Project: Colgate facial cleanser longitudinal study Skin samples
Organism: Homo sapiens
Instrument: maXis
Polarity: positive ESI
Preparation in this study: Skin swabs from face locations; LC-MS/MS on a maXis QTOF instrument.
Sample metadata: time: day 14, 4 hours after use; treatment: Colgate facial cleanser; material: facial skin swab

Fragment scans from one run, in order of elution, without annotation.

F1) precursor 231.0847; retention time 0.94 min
main peaks, over 10%:
231.084
other peaks, up to 10%:
212.167 195.068 192.177

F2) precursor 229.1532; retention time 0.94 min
main peaks, over 10%:
229.150 211.108 184.114 183.109 173.078 169.133 118.083 105.029

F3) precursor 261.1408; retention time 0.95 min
main peaks, over 10%:
261.140 243.157 243.135 227.176 227.140 221.988 216.190 200.206 198.123 140.990 132.103

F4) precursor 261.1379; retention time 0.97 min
main peaks, over 10%:
261.139 243.134 209.016 197.124 132.101
other peaks, up to 10%:
255.135 246.252 244.134 244.114 237.030

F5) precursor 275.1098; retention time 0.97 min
main peaks, over 10%:
275.111 259.132 255.055 166.996
other peaks, up to 10%:
273.095 257.289 257.244

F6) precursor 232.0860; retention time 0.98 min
main peaks, over 10%:
232.089 191.023 159.115
other peaks, up to 10%:
214.086 197.108 174.120

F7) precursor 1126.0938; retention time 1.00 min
main peaks, over 10%:
922.026 206.096 205.096 188.070
other peaks, up to 10%:
1071.004 923.025 922.970 921.951 789.988 564.967 532.593 224.978 207.101 189.075

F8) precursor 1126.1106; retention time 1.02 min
main peaks, over 10%:
923.016 922.014 206.097 205.096 189.072 188.072
other peaks, up to 10%:
924.024 871.619 790.015 789.975 677.984 565.969 159.098 146.064

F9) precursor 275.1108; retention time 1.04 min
main peaks, over 10%:
275.107 241.109 238.135 232.092 221.227 197.016 150.099 108.085
other peaks, up to 10%:
260.135 259.100 239.123

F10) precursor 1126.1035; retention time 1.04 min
main peaks, over 10%:
922.019 205.101 188.072
other peaks, up to 10%:
1081.963 923.028 888.475 789.975 677.982 451.145 306.028 249.067 206.101 189.071 146.054

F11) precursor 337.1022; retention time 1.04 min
main peaks, over 10%:
335.246 320.259 311.902 309.178 293.154 292.086 291.087 289.211 277.226 243.218 215.040 165.043 128.094 97.101

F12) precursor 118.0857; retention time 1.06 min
main peaks, over 10%:
118.086
other peaks, up to 10%:
118.259 118.061 116.971

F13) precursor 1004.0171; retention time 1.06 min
main peaks, over 10%:
945.025 944.991 943.995 864.003 741.846 167.081 84.084
other peaks, up to 10%:
948.997 946.021 921.996 538.169 356.110 261.020 80.945

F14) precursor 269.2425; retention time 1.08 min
main peaks, over 10%:
253.133 251.202 250.198 245.999 245.106 233.227 229.217 219.023 211.201 183.110 167.134 139.120 135.117 123.120

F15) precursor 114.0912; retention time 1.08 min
main peaks, over 10%:
114.090 114.054 113.962

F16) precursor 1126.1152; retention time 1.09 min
main peaks, over 10%:
922.007 206.097 205.096 188.070
other peaks, up to 10%:
1081.978 922.998 189.071 146.064 144.079

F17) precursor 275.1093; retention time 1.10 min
main peaks, over 10%:
275.107 235.050 204.074 161.130 161.104 137.113
other peaks, up to 10%:
266.992 259.112 221.187 195.101 168.068

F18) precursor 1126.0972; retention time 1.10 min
main peaks, over 10%:
922.018 206.101 205.099 188.071
other peaks, up to 10%:
987.222 943.990 923.026 883.295 789.990 677.981 675.971 545.961 265.942 144.092

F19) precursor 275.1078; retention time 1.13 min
main peaks, over 10%:
273.186 257.235 180.015 172.118 93.073

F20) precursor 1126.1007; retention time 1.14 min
main peaks, over 10%:
922.013 206.104 205.098 188.071
other peaks, up to 10%:
944.015 433.922 353.187 207.106 190.075 189.074 170.056 147.064

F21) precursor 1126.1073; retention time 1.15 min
main peaks, over 10%:
922.009 206.098 205.096 188.071
other peaks, up to 10%:
944.016 923.023 789.988 678.992 677.028 383.093 313.876 299.937 205.039 189.077

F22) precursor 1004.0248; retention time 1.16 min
main peaks, over 10%:
944.994 943.995 452.955
other peaks, up to 10%:
945.969 749.368 746.136 544.890 521.287 481.317 454.939 394.084 319.964 271.071 84.081

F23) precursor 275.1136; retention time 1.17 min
main peaks, over 10%:
275.113 273.241 258.246 194.156 183.175 177.133 113.056 109.102
other peaks, up to 10%:
273.106 257.251

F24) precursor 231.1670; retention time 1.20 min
main peaks, over 10%:
231.170 162.007 128.957 116.003

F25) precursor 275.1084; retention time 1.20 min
main peaks, over 10%:
275.110 259.125
other peaks, up to 10%:
257.246 200.981

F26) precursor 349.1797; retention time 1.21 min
main peaks, over 10%:
349.180 311.173 297.103 291.177 207.098
other peaks, up to 10%:
328.156 327.160 325.164 293.785 279.141 265.091 247.051 217.074 197.028

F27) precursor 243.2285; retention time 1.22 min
main peaks, over 10%:
243.230 209.153 183.101 177.982 155.066 89.057

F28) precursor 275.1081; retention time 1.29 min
main peaks, over 10%:
273.170 272.321 259.101 256.152 255.125 239.200 235.160 230.008 223.094 185.013 183.168 181.160 109.103

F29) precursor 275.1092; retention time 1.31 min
main peaks, over 10%:
275.109 264.016 253.002 235.089 97.092
other peaks, up to 10%:
273.179 268.895 258.249 257.211 120.082

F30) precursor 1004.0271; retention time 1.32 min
main peaks, over 10%:
944.988 944.287 944.003 510.001
other peaks, up to 10%:
946.017 945.947 945.233 944.415 707.164 522.262 227.064 198.856
